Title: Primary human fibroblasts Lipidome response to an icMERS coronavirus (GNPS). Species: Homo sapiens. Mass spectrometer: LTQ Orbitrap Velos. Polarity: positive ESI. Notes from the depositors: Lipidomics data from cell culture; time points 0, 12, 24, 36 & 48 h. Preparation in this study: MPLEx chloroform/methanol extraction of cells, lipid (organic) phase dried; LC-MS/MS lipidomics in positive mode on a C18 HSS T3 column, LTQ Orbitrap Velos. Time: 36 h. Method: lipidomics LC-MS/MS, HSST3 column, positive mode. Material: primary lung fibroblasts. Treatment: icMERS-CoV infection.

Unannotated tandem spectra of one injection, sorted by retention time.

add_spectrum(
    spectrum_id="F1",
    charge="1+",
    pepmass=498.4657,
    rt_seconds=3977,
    mz_array=[479.740],
    intensity_array=[999]
)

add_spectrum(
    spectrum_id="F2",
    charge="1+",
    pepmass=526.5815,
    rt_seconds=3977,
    mz_array=[508.862, 507.879],
    intensity_array=[44, 999]
)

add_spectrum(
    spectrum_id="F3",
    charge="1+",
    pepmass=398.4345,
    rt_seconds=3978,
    mz_array=[380.407, 356.433, 339.416, 328.395, 312.348, 311.369],
    intensity_array=[51, 25, 26, 891, 89, 999]
)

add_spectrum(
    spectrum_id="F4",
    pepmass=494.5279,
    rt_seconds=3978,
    mz_array=[477.502, 476.476, 475.780, 465.683, 462.538, 459.465, 458.500, 451.452, 449.526, 439.272, 438.539, 434.488, 432.504, 419.722, 410.433, 406.969, 383.214, 366.102, 309.297, 271.317, 270.311, 266.327, 184.184],
    intensity_array=[359, 999, 132, 56, 66, 63, 106, 43, 123, 760, 71, 91, 42, 35, 35, 37, 64, 39, 92, 34, 74, 48, 42]
)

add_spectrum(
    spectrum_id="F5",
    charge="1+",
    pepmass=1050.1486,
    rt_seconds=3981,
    mz_array=[527.586, 526.582, 525.578, 524.575, 296.330, 268.299],
    intensity_array=[27, 520, 999, 471, 21, 22]
)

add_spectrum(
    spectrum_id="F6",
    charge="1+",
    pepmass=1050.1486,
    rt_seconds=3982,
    mz_array=[527.364, 526.614, 525.729, 524.881],
    intensity_array=[20, 476, 999, 599]
)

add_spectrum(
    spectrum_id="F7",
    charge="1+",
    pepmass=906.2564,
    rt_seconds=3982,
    mz_array=[489.053, 475.001, 429.088, 418.994, 415.035, 400.983, 359.028, 355.069, 344.975, 341.017, 299.061, 295.102, 285.009, 281.050, 266.998, 239.094, 227.021, 225.042, 223.063, 221.084, 207.032, 185.075, 184.073, 167.055, 149.044, 147.065],
    intensity_array=[30, 53, 328, 93, 179, 122, 866, 999, 84, 429, 532, 43, 315, 313, 37, 356, 20, 400, 22, 585, 26, 27, 306, 139, 457, 25]
)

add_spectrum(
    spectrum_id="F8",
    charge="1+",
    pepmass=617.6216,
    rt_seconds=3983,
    mz_array=[600.702, 599.723, 598.765, 581.690, 571.738, 561.669, 559.653, 547.647, 543.637, 533.620, 519.596, 505.567, 491.561, 477.498, 449.516, 435.473, 421.487, 407.455, 393.414, 379.402, 365.387, 351.375, 337.318, 323.338, 309.306, 305.363, 295.298, 281.254, 267.253, 266.310, 253.216, 249.248, 239.193, 225.164, 211.144, 197.119],
    intensity_array=[44, 999, 43, 87, 74, 97, 57, 71, 35, 94, 76, 72, 98, 84, 118, 109, 94, 123, 110, 118, 117, 118, 109, 105, 111, 44, 87, 93, 131, 146, 63, 37, 56, 52, 38, 38]
)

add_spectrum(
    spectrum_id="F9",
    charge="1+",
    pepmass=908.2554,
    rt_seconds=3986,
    mz_array=[524.575, 431.086, 430.089, 429.087, 417.034, 415.036, 402.980, 361.025, 360.028, 359.027, 357.067, 356.070, 355.069, 343.015, 342.017, 341.017, 301.058, 300.061, 299.061, 287.005, 286.009, 285.009, 283.047, 282.051, 281.050, 240.095, 239.094, 227.038, 226.042, 225.042, 223.080, 222.084, 221.084, 184.073, 167.055, 149.044],
    intensity_array=[155, 208, 125, 227, 158, 126, 125, 511, 424, 982, 593, 433, 999, 226, 225, 469, 216, 244, 700, 135, 117, 449, 136, 132, 433, 110, 588, 135, 127, 675, 182, 167, 866, 304, 239, 906]
)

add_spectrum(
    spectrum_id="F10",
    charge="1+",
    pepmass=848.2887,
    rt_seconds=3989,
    mz_array=[524.570, 371.117, 370.122, 369.121, 357.066, 355.069, 313.112, 301.057, 300.061, 299.061, 297.100, 296.102, 295.102, 285.008, 283.048, 282.051, 281.050, 241.090, 240.094, 239.094, 227.037, 226.042, 225.042, 223.080, 222.084, 221.083, 207.031, 185.076, 184.073, 169.053, 167.055, 151.041, 150.043, 149.044, 147.065, 125.000],
    intensity_array=[23, 34, 25, 54, 38, 51, 33, 86, 93, 302, 42, 62, 156, 24, 65, 54, 149, 81, 93, 390, 122, 152, 587, 144, 131, 657, 30, 99, 999, 23, 132, 63, 47, 469, 32, 27]
)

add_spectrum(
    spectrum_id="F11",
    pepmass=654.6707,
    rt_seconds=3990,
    mz_array=[636.655, 635.691, 618.641, 608.654, 598.444, 370.396, 369.391, 368.391, 304.312, 303.307, 302.302, 286.299, 285.297, 284.294, 278.284, 268.286, 268.264, 267.286, 266.284, 109.100, 97.100, 95.085],
    intensity_array=[999, 54, 46, 38, 136, 26, 61, 35, 21, 39, 29, 102, 240, 167, 26, 28, 35, 156, 104, 23, 23, 28]
)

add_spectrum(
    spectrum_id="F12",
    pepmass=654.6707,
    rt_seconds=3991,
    mz_array=[637.782, 636.816, 635.886, 634.945, 598.626, 284.340],
    intensity_array=[21, 999, 330, 24, 22, 23]
)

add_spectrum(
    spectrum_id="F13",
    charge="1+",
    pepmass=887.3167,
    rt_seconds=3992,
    mz_array=[870.946, 869.931, 868.997, 857.973, 855.972, 854.964, 852.975, 852.006, 851.065, 844.916, 843.947, 841.090, 831.094, 829.852, 828.837, 827.856, 827.027, 825.987, 824.009, 813.937, 812.945, 800.017, 799.126, 786.843, 786.077, 771.911, 755.045, 659.743, 631.706, 605.636, 603.702, 575.672, 541.615, 503.787, 307.326, 184.030],
    intensity_array=[111, 744, 999, 51, 79, 51, 42, 92, 121, 53, 67, 78, 42, 53, 175, 320, 180, 49, 34, 58, 36, 44, 44, 46, 39, 44, 33, 34, 38, 37, 40, 42, 41, 34, 65, 34]
)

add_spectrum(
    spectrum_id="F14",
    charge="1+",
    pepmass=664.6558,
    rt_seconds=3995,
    mz_array=[647.784, 646.727, 629.650, 609.174, 608.508, 607.566, 606.801, 552.435, 551.474],
    intensity_array=[88, 400, 100, 39, 999, 111, 24, 114, 38]
)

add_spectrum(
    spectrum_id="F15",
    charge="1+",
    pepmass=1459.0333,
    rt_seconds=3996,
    mz_array=[1443.711, 1442.350, 1441.516, 1440.784, 1427.233, 1404.750, 1400.184, 1399.324, 1398.431, 1359.451, 1311.331, 1258.001, 1165.890, 1153.175, 1127.168, 1117.173, 913.891, 889.412, 885.621, 880.672, 879.755, 872.948, 859.744, 858.633, 854.703, 853.692, 851.603, 848.939, 834.734, 832.958, 825.729, 822.008, 814.873, 755.804, 720.977, 694.650],
    intensity_array=[296, 361, 999, 855, 680, 258, 258, 755, 379, 307, 284, 325, 290, 254, 359, 265, 276, 264, 343, 467, 501, 483, 235, 313, 545, 243, 214, 348, 375, 244, 278, 322, 284, 230, 308, 225]
)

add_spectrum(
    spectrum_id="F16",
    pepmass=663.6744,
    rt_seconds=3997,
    mz_array=[645.677, 607.389, 551.326, 495.264, 439.200],
    intensity_array=[24, 603, 999, 607, 37]
)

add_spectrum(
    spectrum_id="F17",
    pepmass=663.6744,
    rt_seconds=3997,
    mz_array=[645.758, 608.230, 607.479, 551.391],
    intensity_array=[81, 38, 999, 153]
)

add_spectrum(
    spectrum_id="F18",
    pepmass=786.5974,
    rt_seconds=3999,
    mz_array=[769.798, 768.827, 767.865, 754.850, 750.876, 749.847, 743.788, 728.890, 727.763, 726.792, 725.817, 645.733, 601.632, 558.750, 541.568, 522.513, 521.522, 515.493, 504.502, 476.580, 474.449, 448.415, 420.419, 392.337, 339.376, 184.872, 184.009],
    intensity_array=[108, 447, 219, 22, 36, 24, 25, 42, 55, 90, 21, 35, 38, 27, 27, 22, 91, 38, 29, 24, 35, 249, 21, 74, 36, 34, 999]
)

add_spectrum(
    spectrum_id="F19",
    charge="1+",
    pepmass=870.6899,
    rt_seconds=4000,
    mz_array=[853.882, 853.014, 852.034, 839.020, 835.140, 827.798, 826.938, 812.884, 811.843, 810.970, 809.932, 758.798, 757.818, 729.919, 685.745, 614.637, 613.623, 606.590, 588.646, 184.865, 184.053],
    intensity_array=[32, 403, 172, 29, 42, 31, 20, 63, 80, 86, 23, 37, 52, 25, 94, 27, 28, 27, 20, 38, 999]
)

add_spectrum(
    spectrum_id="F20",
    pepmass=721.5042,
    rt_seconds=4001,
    mz_array=[620.632, 397.274, 185.077, 184.073, 124.999],
    intensity_array=[37, 54, 68, 999, 22]
)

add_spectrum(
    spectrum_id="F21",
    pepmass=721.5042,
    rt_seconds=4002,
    mz_array=[704.736, 703.779, 702.806, 689.835, 688.850, 686.826, 685.793, 684.834, 677.877, 675.931, 674.897, 665.708, 664.841, 663.733, 662.754, 661.777, 660.754, 648.901, 647.775, 644.813, 621.798, 620.774, 606.796, 595.638, 591.801, 590.795, 581.703, 580.654, 579.665, 563.725, 562.734, 454.398, 397.325, 396.307, 184.911, 184.020],
    intensity_array=[301, 999, 879, 63, 92, 128, 116, 73, 44, 44, 56, 57, 49, 139, 93, 118, 93, 62, 42, 43, 99, 163, 69, 61, 68, 78, 52, 179, 72, 55, 46, 40, 422, 42, 86, 888]
)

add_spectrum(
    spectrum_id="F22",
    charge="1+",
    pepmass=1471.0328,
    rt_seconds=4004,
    mz_array=[1461.885, 1453.345, 1452.353, 1443.079, 1310.955, 1266.069, 1250.612, 1216.482, 1105.307, 1085.212, 974.036, 899.724, 898.785, 897.705, 896.731, 895.695, 894.792, 879.676, 877.581, 875.649, 873.733, 871.665, 870.576, 869.874, 868.873, 867.582, 863.947, 862.045, 855.858, 855.233, 853.630, 850.698, 844.633, 704.729, 624.557, 616.718],
    intensity_array=[446, 217, 248, 247, 227, 211, 206, 203, 220, 198, 211, 351, 482, 894, 435, 999, 549, 486, 194, 215, 378, 890, 212, 428, 366, 281, 275, 216, 271, 223, 480, 266, 203, 223, 390, 198]
)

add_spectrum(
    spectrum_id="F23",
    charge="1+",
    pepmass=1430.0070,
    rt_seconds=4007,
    mz_array=[1412.685, 1412.078, 1398.431, 1394.422, 1392.260, 1386.326, 1370.382, 1342.856, 1332.259, 1281.938, 1271.701, 1229.822, 1189.245, 1176.008, 1162.098, 1145.970, 1104.223, 1056.747, 1052.265, 1042.390, 881.584, 867.557, 855.728, 854.725, 853.770, 852.825, 843.824, 842.052, 823.832, 821.307, 808.733, 803.358, 764.710, 726.801, 684.769, 575.670],
    intensity_array=[549, 999, 271, 197, 262, 279, 791, 248, 247, 216, 389, 202, 211, 188, 224, 217, 210, 348, 229, 234, 274, 367, 339, 311, 460, 469, 395, 240, 192, 239, 208, 192, 231, 185, 193, 193]
)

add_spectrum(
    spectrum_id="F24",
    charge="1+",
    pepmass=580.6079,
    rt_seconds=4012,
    mz_array=[563.678, 562.710, 561.681, 552.749, 548.673, 545.713, 544.655, 534.738, 520.658, 356.425, 328.395, 324.403, 314.328, 310.343, 300.363, 284.357, 282.301],
    intensity_array=[266, 999, 232, 59, 190, 79, 46, 46, 78, 210, 347, 99, 374, 107, 456, 125, 75]
)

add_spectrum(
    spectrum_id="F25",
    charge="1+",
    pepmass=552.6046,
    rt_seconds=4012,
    mz_array=[552.603, 534.596, 533.583, 314.305, 300.325, 297.334, 296.331, 295.318, 294.315, 282.315, 272.294, 268.299],
    intensity_array=[999, 35, 37, 11, 65, 26, 104, 27, 19, 13, 27, 9]
)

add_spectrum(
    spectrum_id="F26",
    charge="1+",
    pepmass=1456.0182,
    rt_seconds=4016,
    mz_array=[1439.880, 1438.493, 1437.447, 1424.539, 1398.325, 1397.261, 1396.575, 1395.705, 1368.054, 1308.128, 1208.458, 1096.176, 909.339, 881.682, 880.678, 879.645, 878.814, 877.616, 876.767, 875.564, 867.576, 865.445, 854.584, 853.611, 852.669, 851.675, 850.597, 849.752, 848.330, 820.993, 603.667, 579.646, 577.613, 576.696, 575.754, 561.535],
    intensity_array=[191, 816, 220, 307, 227, 166, 444, 179, 142, 144, 169, 179, 143, 513, 477, 999, 379, 462, 218, 232, 292, 206, 177, 776, 608, 624, 205, 288, 170, 150, 366, 175, 237, 219, 153, 150]
)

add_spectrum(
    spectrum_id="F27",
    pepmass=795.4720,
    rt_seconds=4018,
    mz_array=[778.635, 777.870, 776.940, 763.762, 759.933, 752.105, 749.886, 739.738, 738.725, 737.715, 736.751, 735.676, 721.827, 711.708, 697.691, 683.753, 671.790, 670.866, 669.750, 655.713, 654.663, 653.693, 633.747, 632.785, 617.752, 616.818, 615.815, 614.751, 612.664, 603.842, 538.591, 421.503, 420.785, 340.110, 264.228, 184.018],
    intensity_array=[324, 447, 250, 47, 22, 25, 24, 355, 81, 59, 123, 93, 38, 46, 30, 40, 51, 36, 58, 35, 249, 22, 69, 85, 60, 48, 283, 289, 24, 26, 22, 999, 70, 172, 185, 91]
)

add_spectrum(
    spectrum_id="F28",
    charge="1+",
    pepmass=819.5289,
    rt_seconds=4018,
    mz_array=[802.615, 801.880, 800.947, 763.798, 761.934, 760.824, 759.855, 759.053, 678.848, 634.771, 633.859, 463.507, 445.534, 321.997, 186.149, 185.016, 184.038],
    intensity_array=[195, 268, 181, 32, 32, 36, 30, 25, 34, 71, 27, 999, 520, 141, 22, 69, 378]
)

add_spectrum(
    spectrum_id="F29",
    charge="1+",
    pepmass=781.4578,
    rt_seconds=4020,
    mz_array=[764.523, 763.622, 762.307, 746.877, 725.762, 724.742, 722.730, 721.701, 657.840, 656.822, 640.820, 639.738, 524.682, 420.331, 407.459, 393.459, 392.311, 389.453, 340.055, 184.069],
    intensity_array=[332, 326, 25, 36, 92, 27, 38, 80, 25, 45, 47, 20, 21, 36, 999, 43, 76, 413, 152, 34]
)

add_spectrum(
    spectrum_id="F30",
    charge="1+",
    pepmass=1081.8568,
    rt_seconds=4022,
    mz_array=[1064.957, 1064.136, 1063.208, 1050.156, 1049.158, 1046.267, 1024.143, 1023.110, 1022.187, 1021.352, 1019.280, 1008.352, 1004.213, 994.162, 969.097, 893.882, 785.873, 781.702, 780.643, 745.815, 669.794, 629.686, 609.719, 606.661, 605.726, 556.973, 505.670, 501.529, 478.500, 477.563, 476.532, 475.557, 474.464, 473.469, 471.432, 445.483],
    intensity_array=[145, 999, 527, 441, 137, 170, 185, 84, 416, 141, 73, 110, 100, 107, 71, 179, 67, 242, 112, 69, 126, 70, 77, 77, 161, 129, 185, 164, 88, 102, 81, 67, 66, 632, 85, 130]
)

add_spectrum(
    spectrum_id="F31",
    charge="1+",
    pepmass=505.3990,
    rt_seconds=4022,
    mz_array=[488.506, 487.566, 475.711, 473.489, 460.715, 459.728, 456.486, 445.365, 435.746, 433.378, 417.339, 375.452, 283.215, 281.316, 237.280, 208.254, 180.234, 151.166, 123.157, 111.105],
    intensity_array=[51, 999, 166, 202, 38, 33, 34, 52, 42, 131, 42, 38, 31, 60, 39, 82, 93, 37, 37, 32]
)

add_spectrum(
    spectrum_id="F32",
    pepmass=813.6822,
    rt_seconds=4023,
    mz_array=[796.984, 795.857, 794.936, 777.935, 757.861, 755.890, 754.733, 753.904, 726.644, 725.687, 715.756, 696.931, 628.658, 606.725, 207.977, 184.832, 184.016],
    intensity_array=[58, 599, 67, 40, 26, 38, 45, 43, 29, 20, 25, 25, 99, 23, 24, 34, 999]
)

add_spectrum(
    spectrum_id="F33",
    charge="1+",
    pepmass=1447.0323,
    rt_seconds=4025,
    mz_array=[1429.514, 1416.512, 1415.417, 1400.463, 1387.370, 1375.450, 1287.245, 1225.553, 1202.321, 1200.436, 1182.965, 1179.551, 1161.837, 1089.622, 1017.835, 927.265, 904.753, 899.743, 880.808, 874.556, 873.692, 872.776, 871.373, 863.946, 854.672, 853.739, 852.823, 848.751, 847.682, 844.671, 839.870, 820.907, 810.959, 791.871, 784.528, 728.759],
    intensity_array=[999, 272, 524, 411, 577, 188, 225, 198, 218, 252, 190, 256, 221, 204, 250, 200, 286, 552, 207, 549, 714, 533, 191, 198, 340, 437, 306, 201, 274, 435, 255, 465, 216, 258, 230, 186]
)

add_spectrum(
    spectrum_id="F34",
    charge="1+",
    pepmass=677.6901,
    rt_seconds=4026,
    mz_array=[660.788, 659.815, 658.841, 649.852, 647.851, 646.827, 645.911, 645.172, 643.872, 642.720, 641.794, 633.761, 632.836, 631.879, 621.674, 620.750, 619.788, 618.710, 617.754, 616.959, 615.856, 604.738, 603.663, 601.541, 589.826, 579.537, 575.671, 561.706, 547.665, 546.694, 449.538, 394.487, 370.424, 341.422, 257.272],
    intensity_array=[255, 999, 186, 82, 27, 21, 52, 30, 25, 56, 158, 23, 34, 38, 131, 46, 58, 37, 116, 31, 27, 26, 48, 42, 24, 21, 30, 22, 30, 93, 25, 20, 27, 21, 24]
)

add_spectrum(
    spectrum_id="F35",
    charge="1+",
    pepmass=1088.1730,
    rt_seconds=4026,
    mz_array=[936.881, 792.914, 645.518, 634.103, 633.930, 624.515, 564.606, 550.590, 538.589, 527.393, 524.574, 492.504, 487.362, 461.304, 459.331, 453.949, 414.325, 300.325, 252.952, 233.963, 184.072, 146.034, 121.044, 108.996, 106.899, 95.085],
    intensity_array=[55, 49, 54, 52, 53, 65, 581, 956, 999, 223, 245, 54, 111, 61, 86, 46, 52, 50, 48, 49, 115, 47, 48, 51, 56, 71]
)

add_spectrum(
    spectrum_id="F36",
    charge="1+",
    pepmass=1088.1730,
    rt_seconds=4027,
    mz_array=[1071.031, 1070.142, 1059.041, 1056.124, 1052.169, 1044.394, 1030.111, 1028.107, 1012.119, 920.256, 802.923, 749.850, 680.661, 652.672, 651.651, 624.674, 623.722, 564.681, 551.780, 550.677, 541.128, 538.698, 528.560, 527.526, 526.518, 525.451, 524.660, 487.532, 484.509, 477.465, 476.478, 465.486, 464.470, 461.478, 459.472, 436.396],
    intensity_array=[251, 515, 76, 157, 75, 47, 126, 153, 79, 42, 42, 53, 51, 83, 89, 288, 190, 642, 59, 977, 46, 658, 46, 104, 82, 46, 999, 71, 46, 53, 50, 101, 130, 84, 80, 50]
)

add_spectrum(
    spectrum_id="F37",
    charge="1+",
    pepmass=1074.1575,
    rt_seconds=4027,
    mz_array=[551.593, 550.590, 532.579, 525.578, 524.574, 506.564, 300.325, 296.330, 294.315, 268.299],
    intensity_array=[76, 999, 56, 79, 964, 49, 23, 185, 86, 89]
)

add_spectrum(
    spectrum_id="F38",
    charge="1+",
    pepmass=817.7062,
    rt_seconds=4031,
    mz_array=[800.883, 799.909, 799.115, 785.933, 781.975, 761.742, 759.899, 757.938, 743.753, 676.770, 186.051, 185.065, 184.097],
    intensity_array=[20, 436, 46, 24, 24, 30, 27, 45, 21, 45, 41, 175, 999]
)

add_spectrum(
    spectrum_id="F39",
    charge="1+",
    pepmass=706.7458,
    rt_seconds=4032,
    mz_array=[689.789, 688.824, 687.911, 676.663, 674.824, 672.857, 671.663, 670.824, 660.811, 650.481, 648.771, 647.790, 646.776, 644.720, 643.760, 632.764, 606.815, 590.900, 580.464, 579.750, 566.695, 565.730, 564.624, 478.513, 422.485, 421.475, 369.417, 185.105, 184.061],
    intensity_array=[519, 999, 91, 31, 31, 30, 57, 79, 35, 51, 218, 48, 65, 21, 23, 28, 34, 46, 76, 24, 28, 98, 20, 21, 25, 32, 49, 24, 556]
)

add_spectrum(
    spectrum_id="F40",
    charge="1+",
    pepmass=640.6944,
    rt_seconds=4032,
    mz_array=[623.721, 622.800, 621.682, 605.731, 604.791, 596.799, 594.829, 585.558, 584.631, 568.663, 370.290, 246.218, 201.105],
    intensity_array=[119, 999, 33, 196, 99, 25, 24, 35, 22, 75, 33, 20, 44]
)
